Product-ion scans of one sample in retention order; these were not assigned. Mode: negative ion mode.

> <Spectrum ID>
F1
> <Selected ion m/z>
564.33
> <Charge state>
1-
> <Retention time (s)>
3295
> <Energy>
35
> 504.17 | 999
> 505.21 | 212
> 518.98 | 32
$$$$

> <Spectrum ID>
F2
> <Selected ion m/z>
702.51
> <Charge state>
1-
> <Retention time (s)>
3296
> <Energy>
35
> 255.30 | 332
> 267.21 | 999
> 268.19 | 162
> 452.19 | 180
> 460.96 | 65
> 599.26 | 315
> 632.81 | 54
> 642.86 | 93
> 654.88 | 80
> 656.00 | 155
$$$$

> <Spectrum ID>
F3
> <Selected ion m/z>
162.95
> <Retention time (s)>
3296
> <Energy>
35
> 99.90 | 28
> 107.01 | 38
> 108.11 | 30
> 124.89 | 238
> 126.95 | 355
> 127.84 | 22
> 162.95 | 999
$$$$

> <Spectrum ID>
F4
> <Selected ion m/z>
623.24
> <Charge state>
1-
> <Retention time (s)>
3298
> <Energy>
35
> 428.21 | 93
> 432.16 | 324
> 442.12 | 100
> 460.13 | 246
> 471.15 | 288
> 503.16 | 147
> 551.20 | 283
> 552.27 | 91
> 591.12 | 999
> 592.10 | 435
$$$$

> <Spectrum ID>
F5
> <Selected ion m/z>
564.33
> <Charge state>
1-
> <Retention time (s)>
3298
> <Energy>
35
> 504.16 | 999
> 505.21 | 223
$$$$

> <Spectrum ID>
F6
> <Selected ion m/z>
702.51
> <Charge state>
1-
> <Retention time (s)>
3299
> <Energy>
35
> 255.16 | 192
> 267.19 | 999
> 268.24 | 77
> 452.20 | 171
> 460.68 | 98
> 524.80 | 45
> 599.44 | 168
> 642.71 | 67
> 654.84 | 51
> 657.01 | 62
$$$$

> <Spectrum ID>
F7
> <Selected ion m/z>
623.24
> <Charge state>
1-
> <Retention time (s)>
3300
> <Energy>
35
> 428.05 | 99
> 432.13 | 314
> 442.02 | 118
> 460.15 | 212
> 471.25 | 224
> 503.13 | 148
> 515.04 | 98
> 551.16 | 318
> 591.13 | 999
> 592.15 | 351
$$$$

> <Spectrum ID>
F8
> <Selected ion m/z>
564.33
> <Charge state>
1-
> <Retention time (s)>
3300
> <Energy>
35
> 504.20 | 999
> 505.18 | 252
> 519.30 | 25
$$$$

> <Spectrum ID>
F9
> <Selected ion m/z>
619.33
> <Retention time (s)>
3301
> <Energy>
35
> 277.21 | 95
> 295.17 | 339
> 439.27 | 193
> 440.34 | 88
> 457.32 | 999
> 458.20 | 406
> 483.95 | 95
> 572.72 | 123
> 601.17 | 318
> 602.21 | 259
$$$$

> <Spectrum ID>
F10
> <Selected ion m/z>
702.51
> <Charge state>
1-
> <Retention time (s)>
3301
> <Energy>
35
> 255.22 | 267
> 267.16 | 999
> 268.27 | 214
> 452.07 | 166
> 599.34 | 157
> 642.53 | 91
> 654.95 | 177
> 655.57 | 72
> 656.92 | 91
> 657.91 | 72
$$$$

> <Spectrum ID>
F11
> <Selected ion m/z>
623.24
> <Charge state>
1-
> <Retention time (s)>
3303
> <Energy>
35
> 428.10 | 85
> 432.21 | 300
> 442.16 | 95
> 460.07 | 226
> 471.15 | 217
> 503.20 | 150
> 551.20 | 334
> 552.13 | 92
> 591.11 | 999
> 592.16 | 410
$$$$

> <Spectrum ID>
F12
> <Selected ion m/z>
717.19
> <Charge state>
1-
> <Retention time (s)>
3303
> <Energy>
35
> 271.07 | 142
> 282.97 | 417
> 284.05 | 82
> 445.05 | 29
> 537.04 | 999
> 538.08 | 308
> 554.98 | 75
> 649.14 | 81
> 670.98 | 84
> 672.12 | 53
$$$$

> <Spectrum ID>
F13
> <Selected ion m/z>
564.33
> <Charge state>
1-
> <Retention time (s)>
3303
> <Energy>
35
> 504.12 | 999
> 505.20 | 245
$$$$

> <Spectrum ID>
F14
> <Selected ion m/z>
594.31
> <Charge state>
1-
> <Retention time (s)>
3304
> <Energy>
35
> 207.11 | 62
> 304.10 | 35
> 450.96 | 54
> 451.78 | 25
> 524.83 | 97
> 526.65 | 63
> 534.12 | 999
> 535.12 | 271
> 548.02 | 211
> 548.93 | 65
$$$$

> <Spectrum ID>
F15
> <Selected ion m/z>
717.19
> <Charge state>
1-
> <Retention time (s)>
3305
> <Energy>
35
> 271.09 | 174
> 283.04 | 468
> 284.17 | 73
> 445.03 | 47
> 536.99 | 999
> 538.06 | 281
> 555.12 | 108
> 556.18 | 42
> 670.96 | 45
> 672.00 | 39
$$$$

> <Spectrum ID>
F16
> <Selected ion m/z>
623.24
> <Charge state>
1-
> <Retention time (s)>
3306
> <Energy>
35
> 432.12 | 339
> 442.09 | 125
> 460.02 | 266
> 471.07 | 216
> 503.20 | 208
> 515.28 | 85
> 551.20 | 323
> 552.31 | 99
> 591.14 | 999
> 592.23 | 413
$$$$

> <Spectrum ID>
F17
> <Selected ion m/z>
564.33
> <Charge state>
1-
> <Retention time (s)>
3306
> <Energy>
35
> 501.88 | 27
> 504.17 | 999
> 505.29 | 250
$$$$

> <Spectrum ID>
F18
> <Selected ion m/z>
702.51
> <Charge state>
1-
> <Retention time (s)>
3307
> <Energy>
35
> 255.15 | 293
> 267.21 | 999
> 268.24 | 134
> 452.32 | 200
> 460.83 | 55
> 599.40 | 208
> 654.87 | 89
> 655.92 | 108
> 678.66 | 44
> 683.05 | 46
$$$$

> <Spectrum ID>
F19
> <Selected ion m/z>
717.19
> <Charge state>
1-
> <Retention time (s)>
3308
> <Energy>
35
> 271.08 | 168
> 282.95 | 520
> 284.01 | 74
> 445.08 | 53
> 537.03 | 999
> 538.07 | 291
> 555.06 | 109
> 670.28 | 52
> 671.24 | 97
> 672.14 | 47
$$$$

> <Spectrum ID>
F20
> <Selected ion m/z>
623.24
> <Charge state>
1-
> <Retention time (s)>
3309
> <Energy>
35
> 432.16 | 294
> 442.08 | 118
> 460.24 | 188
> 471.13 | 206
> 503.26 | 163
> 515.27 | 139
> 551.26 | 340
> 591.11 | 999
> 592.20 | 462
> 608.11 | 110
$$$$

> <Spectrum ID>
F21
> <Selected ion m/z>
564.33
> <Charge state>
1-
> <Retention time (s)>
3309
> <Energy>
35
> 504.17 | 999
> 505.25 | 287
$$$$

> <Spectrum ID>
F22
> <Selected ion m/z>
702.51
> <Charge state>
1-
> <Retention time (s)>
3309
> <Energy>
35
> 255.33 | 263
> 267.20 | 999
> 268.20 | 172
> 452.15 | 182
> 460.98 | 104
> 599.41 | 151
> 642.83 | 108
> 654.90 | 163
> 656.08 | 90
> 658.01 | 88
$$$$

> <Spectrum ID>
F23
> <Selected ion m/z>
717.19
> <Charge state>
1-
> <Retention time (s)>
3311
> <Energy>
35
> 271.05 | 115
> 282.99 | 390
> 284.02 | 55
> 445.01 | 40
> 537.02 | 999
> 538.12 | 297
> 555.18 | 68
> 649.22 | 47
> 671.03 | 81
> 671.82 | 78
$$$$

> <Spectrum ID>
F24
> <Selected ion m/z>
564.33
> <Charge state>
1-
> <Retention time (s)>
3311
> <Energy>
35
> 494.98 | 20
> 496.37 | 29
> 502.31 | 20
> 504.13 | 999
> 505.21 | 250
> 517.78 | 24
$$$$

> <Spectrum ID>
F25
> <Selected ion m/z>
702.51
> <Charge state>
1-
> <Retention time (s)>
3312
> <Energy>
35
> 255.26 | 350
> 267.15 | 999
> 268.24 | 108
> 452.18 | 221
> 599.32 | 161
> 642.72 | 163
> 644.87 | 78
> 655.06 | 105
> 656.16 | 65
> 657.12 | 112
$$$$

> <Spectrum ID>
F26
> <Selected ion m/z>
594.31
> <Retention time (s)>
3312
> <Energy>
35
> 207.04 | 93
> 304.15 | 87
> 315.04 | 78
> 450.80 | 114
> 524.79 | 275
> 526.88 | 132
> 534.18 | 999
> 535.21 | 322
> 548.15 | 408
> 549.19 | 187
$$$$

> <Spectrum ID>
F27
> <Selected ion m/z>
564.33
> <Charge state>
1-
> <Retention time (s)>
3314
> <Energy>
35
> 494.76 | 20
> 496.78 | 22
> 504.17 | 999
> 505.24 | 216
$$$$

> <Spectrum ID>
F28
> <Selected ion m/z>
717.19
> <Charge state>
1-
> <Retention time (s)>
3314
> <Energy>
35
> 271.13 | 148
> 283.02 | 429
> 445.09 | 75
> 537.00 | 999
> 538.03 | 299
> 555.06 | 67
> 649.20 | 143
> 670.98 | 209
> 671.96 | 173
> 697.10 | 60
$$$$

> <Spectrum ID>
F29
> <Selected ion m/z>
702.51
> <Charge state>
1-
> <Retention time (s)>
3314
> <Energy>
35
> 255.26 | 358
> 267.15 | 999
> 268.25 | 228
> 452.32 | 196
> 599.38 | 310
> 633.61 | 68
> 642.68 | 62
> 644.83 | 64
> 655.08 | 112
> 655.94 | 59
$$$$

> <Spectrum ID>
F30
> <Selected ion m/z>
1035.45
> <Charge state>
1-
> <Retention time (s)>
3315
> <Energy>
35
> 601.25 | 999
> 602.25 | 134
> 619.23 | 628
> 620.30 | 111
> 661.25 | 27
> 763.14 | 510
> 764.26 | 52
> 871.21 | 38
> 988.80 | 77
> 1017.34 | 53
$$$$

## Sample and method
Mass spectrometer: Thermo Scientific LTQ FT
Accession: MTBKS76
